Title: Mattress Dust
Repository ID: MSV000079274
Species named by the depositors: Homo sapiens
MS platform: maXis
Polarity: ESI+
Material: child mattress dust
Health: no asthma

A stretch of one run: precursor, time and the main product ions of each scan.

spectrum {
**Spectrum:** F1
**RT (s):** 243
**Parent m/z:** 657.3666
Peak m/z	Intensity
657.3661	1000
656.3427	9
}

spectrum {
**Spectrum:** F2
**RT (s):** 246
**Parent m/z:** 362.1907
Peak m/z	Intensity
362.1900	1000
245.0671	460
227.0564	344
177.1129	230
359.6829	230
319.0683	215
163.0321	201
245.0342	167
233.0688	138
263.0786	138
145.0188	133
}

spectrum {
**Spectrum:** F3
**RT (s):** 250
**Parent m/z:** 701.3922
Peak m/z	Intensity
701.3929	1000
700.3617	46
}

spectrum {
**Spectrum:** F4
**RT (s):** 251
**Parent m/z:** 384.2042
Peak m/z	Intensity
384.2034	1000
381.6929	88
382.2051	66
}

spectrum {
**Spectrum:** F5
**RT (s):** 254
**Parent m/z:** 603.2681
Peak m/z	Intensity
415.1631	1000
245.0689	683
227.0596	408
263.0794	397
416.1646	279
246.0731	69
417.1681	66
433.1726	57
264.0824	47
281.0908	42
}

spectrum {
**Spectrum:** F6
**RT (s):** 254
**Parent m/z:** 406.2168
Peak m/z	Intensity
406.2160	1000
403.7125	164
133.0885	138
404.2151	84
261.1307	76
}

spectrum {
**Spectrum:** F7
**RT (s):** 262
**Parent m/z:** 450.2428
Peak m/z	Intensity
450.2432	1000
447.7390	146
133.0870	122
448.2535	91
144.0755	71
447.2389	71
233.0738	59
448.2236	57
}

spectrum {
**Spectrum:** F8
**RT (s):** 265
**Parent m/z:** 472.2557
Peak m/z	Intensity
472.2563	1000
133.0866	106
144.0756	103
177.1110	82
469.2436	65
}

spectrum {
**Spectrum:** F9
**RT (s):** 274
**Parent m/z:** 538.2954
Peak m/z	Intensity
538.2957	1000
133.0824	107
144.0749	79
177.1070	72
}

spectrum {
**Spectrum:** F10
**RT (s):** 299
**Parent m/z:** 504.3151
Peak m/z	Intensity
215.1273	1000
504.3168	124
216.1316	105
125.0966	55
133.0905	43
}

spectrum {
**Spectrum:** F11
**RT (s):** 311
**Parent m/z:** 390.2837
Peak m/z	Intensity
271.1898	1000
272.1926	200
390.2815	164
163.1500	92
149.0240	72
257.1729	53
388.2291	53
111.0764	52
}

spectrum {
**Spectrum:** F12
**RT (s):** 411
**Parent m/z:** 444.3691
Peak m/z	Intensity
307.2628	1000
444.3676	434
308.2661	267
99.0443	190
325.2752	176
263.2370	127
245.2266	107
95.0854	96
133.0991	91
109.0999	84
326.2768	65
163.1466	61
135.1160	54
147.1165	51
137.1326	46
119.0861	46
123.1165	45
309.2705	44
121.1020	42
246.2301	40
}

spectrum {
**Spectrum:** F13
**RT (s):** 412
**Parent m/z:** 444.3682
Peak m/z	Intensity
307.2619	1000
444.3676	451
308.2645	210
245.2265	167
99.0447	162
263.2365	148
325.2723	94
109.1010	87
323.2605	85
121.0990	79
123.1165	76
133.1028	75
147.1171	71
135.1169	69
264.2363	66
119.0839	62
107.0836	61
97.1005	57
95.0854	56
326.2751	56
163.1482	55
91.0540	53
105.0708	52
246.2282	49
189.1662	45
}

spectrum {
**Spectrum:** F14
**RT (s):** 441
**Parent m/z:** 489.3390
Peak m/z	Intensity
489.3376	1000
446.1624	60
426.1400	49
}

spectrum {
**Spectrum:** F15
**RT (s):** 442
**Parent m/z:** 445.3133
Peak m/z	Intensity
445.3154	1000
325.2733	192
183.1393	168
326.2795	119
199.1322	73
99.0446	69
303.1596	56
}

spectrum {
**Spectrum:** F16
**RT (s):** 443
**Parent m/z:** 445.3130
Peak m/z	Intensity
445.3134	1000
325.2750	150
303.1711	45
183.1369	35
326.2764	29
}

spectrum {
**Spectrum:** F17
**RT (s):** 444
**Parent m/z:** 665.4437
Peak m/z	Intensity
665.4445	1000
355.1524	60
}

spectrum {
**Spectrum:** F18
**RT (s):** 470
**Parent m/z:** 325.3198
Peak m/z	Intensity
325.3201	1000
281.2928	133
}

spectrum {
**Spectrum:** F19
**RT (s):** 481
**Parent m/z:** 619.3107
Peak m/z	Intensity
619.3082	1000
499.3572	108
539.3571	36
}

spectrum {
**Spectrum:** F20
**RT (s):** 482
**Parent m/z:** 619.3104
Peak m/z	Intensity
619.3107	1000
499.3613	64
500.3560	26
265.1035	16
233.1786	14
}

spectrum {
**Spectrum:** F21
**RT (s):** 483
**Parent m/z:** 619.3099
Peak m/z	Intensity
619.3111	1000
499.3618	127
500.3623	34
539.3502	31
596.1093	21
}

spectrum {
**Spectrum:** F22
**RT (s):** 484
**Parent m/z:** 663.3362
Peak m/z	Intensity
663.3367	1000
543.3851	50
544.3806	18
563.4074	13
}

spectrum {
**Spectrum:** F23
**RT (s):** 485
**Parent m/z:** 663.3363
Peak m/z	Intensity
663.3368	1000
543.3860	68
563.4055	24
661.3961	23
564.4150	19
544.3989	18
}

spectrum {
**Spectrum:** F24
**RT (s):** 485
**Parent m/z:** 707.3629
Peak m/z	Intensity
707.3641	1000
587.4113	48
606.4302	38
607.4216	36
605.4106	23
608.4335	17
}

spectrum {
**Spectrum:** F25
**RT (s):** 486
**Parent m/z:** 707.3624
Peak m/z	Intensity
707.3610	1000
587.4102	57
605.4161	48
607.4306	44
606.4263	22
}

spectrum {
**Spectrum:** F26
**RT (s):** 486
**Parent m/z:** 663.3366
Peak m/z	Intensity
663.3357	1000
543.3898	92
177.1098	21
544.3807	19
}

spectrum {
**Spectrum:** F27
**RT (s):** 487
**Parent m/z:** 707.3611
Peak m/z	Intensity
707.3594	1000
587.4179	40
605.4181	32
607.4288	31
606.4310	27
}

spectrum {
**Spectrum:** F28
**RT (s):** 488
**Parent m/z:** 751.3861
Peak m/z	Intensity
751.3880	1000
651.4503	89
650.4492	58
649.4467	47
652.4611	39
}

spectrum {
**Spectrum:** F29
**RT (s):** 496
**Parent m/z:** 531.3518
Peak m/z	Intensity
531.3499	1000
283.2655	85
173.0791	68
529.3168	34
}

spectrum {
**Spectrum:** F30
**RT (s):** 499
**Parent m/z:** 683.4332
Peak m/z	Intensity
683.4339	1000
683.5452	44
}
